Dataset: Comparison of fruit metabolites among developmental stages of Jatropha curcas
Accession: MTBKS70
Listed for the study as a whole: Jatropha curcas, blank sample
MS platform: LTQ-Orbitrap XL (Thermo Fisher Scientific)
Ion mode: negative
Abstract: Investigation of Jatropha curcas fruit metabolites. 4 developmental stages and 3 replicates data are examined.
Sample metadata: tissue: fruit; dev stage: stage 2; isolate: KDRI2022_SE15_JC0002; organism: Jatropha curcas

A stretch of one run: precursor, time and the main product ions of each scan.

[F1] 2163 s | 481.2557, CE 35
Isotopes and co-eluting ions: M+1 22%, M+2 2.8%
153.002 (146), 227.025 (40), 245.098 (999), 253.191 (140)

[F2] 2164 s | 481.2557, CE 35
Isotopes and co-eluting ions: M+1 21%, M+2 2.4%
153.007 (152), 227.135 (48), 245.056 (999), 253.160 (135)

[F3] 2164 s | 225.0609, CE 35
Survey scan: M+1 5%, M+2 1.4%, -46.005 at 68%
179.018 (999), 207.097 (26)

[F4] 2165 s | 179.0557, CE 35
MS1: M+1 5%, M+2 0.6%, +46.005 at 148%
87.011 (65), 88.952 (198), 113.063 (73), 116.974 (104), 118.932 (76), 125.152 (37), 130.944 (52), 143.038 (262), 159.118 (57), 161.078 (999)

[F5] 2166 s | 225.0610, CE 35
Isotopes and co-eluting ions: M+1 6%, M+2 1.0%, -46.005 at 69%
179.087 (999), 207.079 (28)

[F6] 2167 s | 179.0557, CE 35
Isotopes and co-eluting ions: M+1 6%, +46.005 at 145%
87.061 (88), 89.001 (254), 101.093 (55), 117.124 (58), 118.983 (136), 131.017 (73), 135.092 (38), 143.061 (339), 159.121 (75), 161.048 (999)

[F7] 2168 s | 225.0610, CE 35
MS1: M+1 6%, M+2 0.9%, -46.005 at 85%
178.987 (999), 207.116 (42)

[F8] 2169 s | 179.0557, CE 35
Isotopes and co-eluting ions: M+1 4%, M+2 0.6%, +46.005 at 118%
86.919 (91), 88.985 (187), 117.008 (49), 118.955 (156), 130.998 (70), 140.957 (42), 143.062 (212), 149.137 (39), 159.124 (57), 161.035 (999)

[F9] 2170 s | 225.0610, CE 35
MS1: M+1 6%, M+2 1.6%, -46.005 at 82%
178.994 (999), 207.113 (23)

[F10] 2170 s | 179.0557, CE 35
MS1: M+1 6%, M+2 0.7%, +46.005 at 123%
87.084 (43), 89.038 (231), 100.991 (52), 116.991 (103), 118.985 (90), 130.981 (84), 141.033 (51), 143.133 (231), 158.965 (79), 161.075 (999)

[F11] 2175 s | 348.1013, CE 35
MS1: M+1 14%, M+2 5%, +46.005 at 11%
207.082 (999), 304.005 (838)

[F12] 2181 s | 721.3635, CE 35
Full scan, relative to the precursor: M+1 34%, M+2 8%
397.073 (93), 674.945 (999)

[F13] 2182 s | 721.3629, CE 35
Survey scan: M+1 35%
397.010 (93), 674.986 (999)

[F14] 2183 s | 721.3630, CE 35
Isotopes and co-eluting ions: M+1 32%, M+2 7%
397.060 (108), 674.431 (105), 675.043 (999)

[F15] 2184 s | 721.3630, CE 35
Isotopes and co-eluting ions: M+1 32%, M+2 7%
397.076 (54), 398.108 (40), 675.383 (305), 676.097 (999)

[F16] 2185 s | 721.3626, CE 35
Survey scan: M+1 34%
397.190 (108), 415.199 (21), 674.378 (128), 675.049 (999)

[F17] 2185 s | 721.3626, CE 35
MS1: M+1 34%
397.193 (63), 398.107 (31), 674.527 (46), 675.143 (401), 676.120 (999)

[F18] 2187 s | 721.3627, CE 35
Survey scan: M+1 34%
397.165 (110), 415.132 (21), 674.968 (999)

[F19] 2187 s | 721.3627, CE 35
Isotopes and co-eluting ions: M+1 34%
397.072 (43), 398.111 (30), 675.356 (165), 676.039 (999)

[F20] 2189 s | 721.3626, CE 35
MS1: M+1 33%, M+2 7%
397.114 (102), 674.962 (999)

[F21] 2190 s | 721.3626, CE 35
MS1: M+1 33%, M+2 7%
397.125 (78), 398.149 (62), 675.204 (96), 676.010 (999)

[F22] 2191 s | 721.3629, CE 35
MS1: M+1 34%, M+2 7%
397.108 (90), 674.986 (999)

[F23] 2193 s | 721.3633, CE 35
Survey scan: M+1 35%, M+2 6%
397.070 (91), 674.982 (999)

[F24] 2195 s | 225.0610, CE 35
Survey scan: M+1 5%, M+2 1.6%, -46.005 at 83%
179.018 (999), 207.074 (35)

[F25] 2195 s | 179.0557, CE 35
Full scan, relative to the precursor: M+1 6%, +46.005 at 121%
87.049 (52), 89.030 (199), 117.080 (60), 118.949 (95), 131.166 (50), 141.105 (37), 143.054 (149), 148.994 (46), 159.021 (62), 161.012 (999)

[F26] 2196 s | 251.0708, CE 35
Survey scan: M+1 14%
149.136 (196), 207.106 (933), 208.123 (951), 209.193 (161), 222.076 (872), 223.168 (999)

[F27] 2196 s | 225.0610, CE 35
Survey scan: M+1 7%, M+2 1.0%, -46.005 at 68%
178.512 (89), 179.115 (999), 207.099 (22)

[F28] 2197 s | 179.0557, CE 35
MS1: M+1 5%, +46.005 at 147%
87.015 (67), 89.042 (251), 113.097 (58), 116.993 (90), 118.908 (170), 131.048 (74), 141.052 (39), 149.164 (37), 158.963 (72), 161.093 (999)

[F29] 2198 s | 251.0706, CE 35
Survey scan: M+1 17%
207.109 (981), 208.114 (795), 222.279 (966), 223.148 (999)

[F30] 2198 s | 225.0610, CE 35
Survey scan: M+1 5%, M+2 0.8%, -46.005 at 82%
179.082 (999), 207.109 (31)

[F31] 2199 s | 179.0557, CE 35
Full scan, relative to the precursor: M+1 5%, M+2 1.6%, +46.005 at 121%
87.078 (55), 88.992 (246), 101.074 (56), 113.030 (59), 118.969 (94), 130.962 (63), 140.982 (52), 143.035 (202), 159.076 (69), 161.015 (999)

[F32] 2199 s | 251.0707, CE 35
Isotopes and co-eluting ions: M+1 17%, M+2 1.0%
149.017 (151), 206.206 (166), 207.082 (810), 208.105 (839), 209.159 (155), 222.094 (999), 223.137 (966)

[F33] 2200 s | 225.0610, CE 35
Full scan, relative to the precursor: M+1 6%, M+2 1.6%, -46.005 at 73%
178.997 (999), 207.119 (35)

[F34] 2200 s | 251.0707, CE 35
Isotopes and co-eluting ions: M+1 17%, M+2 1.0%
180.218 (129), 182.150 (62), 207.124 (311), 208.115 (999), 209.183 (646), 210.244 (81), 222.084 (151), 223.169 (863), 224.233 (756), 225.097 (60)

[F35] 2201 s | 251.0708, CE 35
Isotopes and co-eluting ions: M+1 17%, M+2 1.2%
149.163 (144), 179.150 (154), 206.202 (183), 207.145 (999), 208.108 (886), 209.114 (167), 222.209 (717), 223.128 (965)

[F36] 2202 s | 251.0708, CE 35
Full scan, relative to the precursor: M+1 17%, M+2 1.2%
150.125 (86), 180.107 (169), 181.129 (85), 182.200 (91), 207.141 (364), 208.109 (999), 209.163 (708), 222.208 (208), 223.128 (987), 224.216 (780)

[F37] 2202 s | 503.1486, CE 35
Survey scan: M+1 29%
251.084 (999)

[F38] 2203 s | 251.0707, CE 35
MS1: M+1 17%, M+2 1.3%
179.191 (6), 206.149 (5), 207.107 (37), 208.143 (33), 222.098 (27), 223.106 (37), 251.072 (999)

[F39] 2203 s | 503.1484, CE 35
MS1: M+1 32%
251.075 (999)

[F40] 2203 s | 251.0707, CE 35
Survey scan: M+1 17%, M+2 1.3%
149.160 (107), 181.144 (84), 182.075 (87), 194.197 (111), 208.157 (857), 209.153 (824), 210.180 (134), 222.231 (319), 223.095 (874), 224.123 (999)

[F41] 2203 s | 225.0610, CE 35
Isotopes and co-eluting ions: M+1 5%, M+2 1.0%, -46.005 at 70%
179.077 (999), 207.113 (63)

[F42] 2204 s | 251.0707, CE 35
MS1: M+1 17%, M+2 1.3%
149.113 (147), 206.054 (166), 207.183 (927), 208.111 (650), 222.175 (772), 223.202 (999)

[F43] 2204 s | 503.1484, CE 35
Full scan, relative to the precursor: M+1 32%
251.102 (999)

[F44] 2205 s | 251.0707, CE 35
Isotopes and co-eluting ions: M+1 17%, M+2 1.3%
179.126 (71), 180.118 (94), 194.177 (89), 207.033 (415), 208.155 (968), 209.196 (382), 210.152 (72), 222.095 (235), 223.172 (999), 224.224 (553)

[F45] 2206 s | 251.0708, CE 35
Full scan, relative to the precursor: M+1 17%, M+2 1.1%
149.152 (165), 179.112 (166), 207.098 (715), 208.138 (771), 222.096 (967), 223.169 (999)

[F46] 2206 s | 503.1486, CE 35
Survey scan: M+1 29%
251.064 (999)

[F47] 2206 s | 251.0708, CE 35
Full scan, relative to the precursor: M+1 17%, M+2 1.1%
148.991 (110), 150.149 (96), 180.165 (144), 207.132 (371), 208.149 (999), 209.152 (643), 210.235 (124), 222.179 (194), 223.172 (995), 224.218 (738)

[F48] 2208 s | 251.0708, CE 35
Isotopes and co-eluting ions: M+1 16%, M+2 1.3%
179.167 (144), 206.156 (128), 207.103 (744), 208.081 (622), 222.058 (643), 223.161 (999)

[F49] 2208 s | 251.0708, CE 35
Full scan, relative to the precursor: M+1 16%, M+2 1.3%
149.038 (128), 150.147 (108), 181.179 (84), 194.204 (61), 207.152 (292), 208.161 (999), 209.118 (657), 210.048 (87), 223.162 (737), 224.165 (773)

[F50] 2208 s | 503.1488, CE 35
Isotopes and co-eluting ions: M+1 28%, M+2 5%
251.043 (999)

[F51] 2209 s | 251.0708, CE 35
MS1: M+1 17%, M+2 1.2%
149.047 (160), 179.219 (130), 181.134 (123), 207.179 (999), 208.189 (736), 209.067 (185), 222.161 (729), 223.161 (711)

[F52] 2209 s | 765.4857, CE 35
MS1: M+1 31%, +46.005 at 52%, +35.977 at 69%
721.353 (999)

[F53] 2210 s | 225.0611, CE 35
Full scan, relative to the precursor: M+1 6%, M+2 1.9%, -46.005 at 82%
179.075 (999), 207.160 (50)

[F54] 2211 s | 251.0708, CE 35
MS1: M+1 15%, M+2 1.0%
149.139 (155), 206.205 (219), 207.077 (843), 208.130 (742), 209.141 (141), 222.116 (632), 223.216 (999)

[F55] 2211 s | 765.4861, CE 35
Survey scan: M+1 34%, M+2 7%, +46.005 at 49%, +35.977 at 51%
721.330 (999)

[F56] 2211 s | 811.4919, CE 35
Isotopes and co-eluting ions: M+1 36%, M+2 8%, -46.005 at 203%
513.070 (541), 535.512 (657), 547.559 (665), 562.982 (709), 649.077 (766), 764.367 (934), 765.398 (598), 767.580 (541), 789.306 (999), 791.286 (989)

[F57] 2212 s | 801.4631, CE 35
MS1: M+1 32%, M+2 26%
721.359 (999), 764.429 (37), 765.169 (141)

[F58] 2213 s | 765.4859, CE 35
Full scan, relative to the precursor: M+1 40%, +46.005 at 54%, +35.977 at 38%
721.332 (999)

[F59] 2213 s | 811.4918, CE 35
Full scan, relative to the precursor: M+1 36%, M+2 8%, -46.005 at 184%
343.068 (999), 752.911 (447), 753.583 (817), 791.461 (486), 793.220 (448)

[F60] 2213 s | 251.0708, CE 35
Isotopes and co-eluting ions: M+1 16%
206.105 (180), 207.123 (866), 208.159 (656), 209.110 (170), 222.065 (765), 223.089 (999)

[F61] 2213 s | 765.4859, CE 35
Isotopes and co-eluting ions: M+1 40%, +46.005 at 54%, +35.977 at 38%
721.415 (999), 722.365 (829)

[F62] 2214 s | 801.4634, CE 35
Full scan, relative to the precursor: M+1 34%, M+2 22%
721.338 (999), 764.934 (197)

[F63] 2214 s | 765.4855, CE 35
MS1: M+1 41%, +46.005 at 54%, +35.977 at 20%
721.339 (999)

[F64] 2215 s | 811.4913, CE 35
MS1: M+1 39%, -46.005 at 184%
389.186 (352), 413.383 (321), 427.498 (999), 546.079 (413)

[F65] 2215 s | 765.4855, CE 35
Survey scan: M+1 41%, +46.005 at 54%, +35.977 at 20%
721.536 (872), 722.326 (999)

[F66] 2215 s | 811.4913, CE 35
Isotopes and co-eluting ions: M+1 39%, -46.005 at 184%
593.483 (999), 609.438 (73), 753.401 (390), 776.284 (150), 798.855 (141)

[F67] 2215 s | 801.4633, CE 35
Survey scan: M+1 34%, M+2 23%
721.383 (999), 765.116 (154)

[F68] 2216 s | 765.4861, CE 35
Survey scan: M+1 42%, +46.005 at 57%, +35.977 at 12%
721.363 (999)

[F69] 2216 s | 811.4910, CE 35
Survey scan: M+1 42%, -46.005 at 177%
515.449 (999), 753.747 (246), 788.886 (413)

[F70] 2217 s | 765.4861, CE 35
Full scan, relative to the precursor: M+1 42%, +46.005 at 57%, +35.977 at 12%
721.394 (593), 722.360 (999)

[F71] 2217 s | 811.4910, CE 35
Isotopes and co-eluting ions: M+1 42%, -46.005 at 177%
245.122 (567), 593.035 (780), 618.203 (886), 753.753 (999)

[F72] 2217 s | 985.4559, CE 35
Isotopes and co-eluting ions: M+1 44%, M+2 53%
721.547 (999)

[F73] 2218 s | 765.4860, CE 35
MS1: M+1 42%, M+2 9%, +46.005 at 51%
721.355 (999)

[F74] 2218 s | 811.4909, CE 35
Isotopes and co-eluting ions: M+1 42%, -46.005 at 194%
387.050 (470), 673.113 (999)

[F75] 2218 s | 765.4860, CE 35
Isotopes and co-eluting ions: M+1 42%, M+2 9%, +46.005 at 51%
721.350 (999), 722.459 (346)

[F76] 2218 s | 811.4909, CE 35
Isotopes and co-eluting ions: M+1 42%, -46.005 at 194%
447.221 (999), 775.829 (747), 803.730 (530)

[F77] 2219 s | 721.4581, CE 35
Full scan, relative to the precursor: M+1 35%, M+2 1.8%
438.365 (275), 495.328 (497), 509.356 (235), 512.229 (999), 526.280 (556), 551.368 (420), 565.300 (161), 568.392 (739), 582.412 (240), 703.320 (628)

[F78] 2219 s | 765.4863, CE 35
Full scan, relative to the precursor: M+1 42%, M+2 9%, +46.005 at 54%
721.355 (999)

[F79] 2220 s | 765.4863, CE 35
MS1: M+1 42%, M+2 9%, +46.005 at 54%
721.373 (733), 722.379 (999)

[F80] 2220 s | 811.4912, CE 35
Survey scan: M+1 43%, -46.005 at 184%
405.112 (396), 406.191 (634), 590.245 (999), 590.907 (635)

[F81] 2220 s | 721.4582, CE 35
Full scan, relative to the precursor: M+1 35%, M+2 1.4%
438.292 (239), 495.360 (591), 509.292 (257), 512.274 (999), 526.385 (569), 551.336 (430), 565.295 (155), 568.378 (828), 582.400 (270), 703.321 (677)

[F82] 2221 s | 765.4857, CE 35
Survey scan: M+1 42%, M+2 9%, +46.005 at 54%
721.387 (999)

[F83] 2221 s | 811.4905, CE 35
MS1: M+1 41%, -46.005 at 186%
346.100 (999), 405.381 (919)

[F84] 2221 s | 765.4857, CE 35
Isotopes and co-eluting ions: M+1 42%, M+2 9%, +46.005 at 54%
721.484 (999), 722.326 (919), 723.235 (20)

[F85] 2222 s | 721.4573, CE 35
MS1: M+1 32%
438.305 (313), 495.321 (601), 509.408 (251), 512.300 (999), 526.271 (655), 551.324 (514), 565.303 (182), 568.370 (787), 582.441 (243), 703.296 (680)

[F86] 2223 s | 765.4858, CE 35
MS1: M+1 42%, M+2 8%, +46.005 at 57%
721.309 (999)

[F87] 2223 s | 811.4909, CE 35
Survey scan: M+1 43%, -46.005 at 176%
276.297 (729), 405.397 (659), 589.622 (999), 775.747 (659), 791.187 (797)

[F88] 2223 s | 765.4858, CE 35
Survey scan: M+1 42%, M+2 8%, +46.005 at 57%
721.470 (779), 722.343 (999)

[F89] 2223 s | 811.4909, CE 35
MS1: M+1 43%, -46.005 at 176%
593.301 (999), 753.981 (736)

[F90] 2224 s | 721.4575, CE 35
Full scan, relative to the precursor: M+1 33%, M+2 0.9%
438.300 (251), 495.304 (565), 509.382 (250), 512.283 (999), 526.392 (559), 551.431 (398), 565.281 (154), 568.421 (800), 582.378 (248), 703.335 (630)

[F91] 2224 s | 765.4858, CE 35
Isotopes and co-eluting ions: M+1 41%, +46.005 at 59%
721.378 (999)

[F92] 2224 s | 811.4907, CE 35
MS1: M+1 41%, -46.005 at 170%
648.411 (999), 655.934 (887), 793.123 (831)

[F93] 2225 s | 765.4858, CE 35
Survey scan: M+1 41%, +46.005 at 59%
721.414 (999), 722.376 (518)

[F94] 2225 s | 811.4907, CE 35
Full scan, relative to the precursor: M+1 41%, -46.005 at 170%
452.291 (227), 590.111 (463), 593.272 (519), 634.753 (544), 769.242 (358), 792.096 (999), 803.371 (908)

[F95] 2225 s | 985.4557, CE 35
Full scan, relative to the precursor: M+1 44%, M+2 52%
721.474 (659), 967.276 (999)

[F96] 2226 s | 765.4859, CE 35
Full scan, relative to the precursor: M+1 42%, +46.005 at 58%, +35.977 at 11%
721.373 (999)

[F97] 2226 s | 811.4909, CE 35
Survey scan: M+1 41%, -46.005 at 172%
388.291 (999), 546.142 (723), 643.263 (680), 750.406 (539)

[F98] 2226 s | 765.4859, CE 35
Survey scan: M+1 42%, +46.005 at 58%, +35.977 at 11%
721.393 (999), 722.386 (520)

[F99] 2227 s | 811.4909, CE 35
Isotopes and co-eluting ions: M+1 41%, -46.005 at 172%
470.781 (327), 593.226 (999), 767.979 (304)

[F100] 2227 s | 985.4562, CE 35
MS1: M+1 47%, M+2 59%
622.640 (615), 645.468 (805), 721.672 (999), 765.020 (379), 912.941 (733), 941.503 (654)
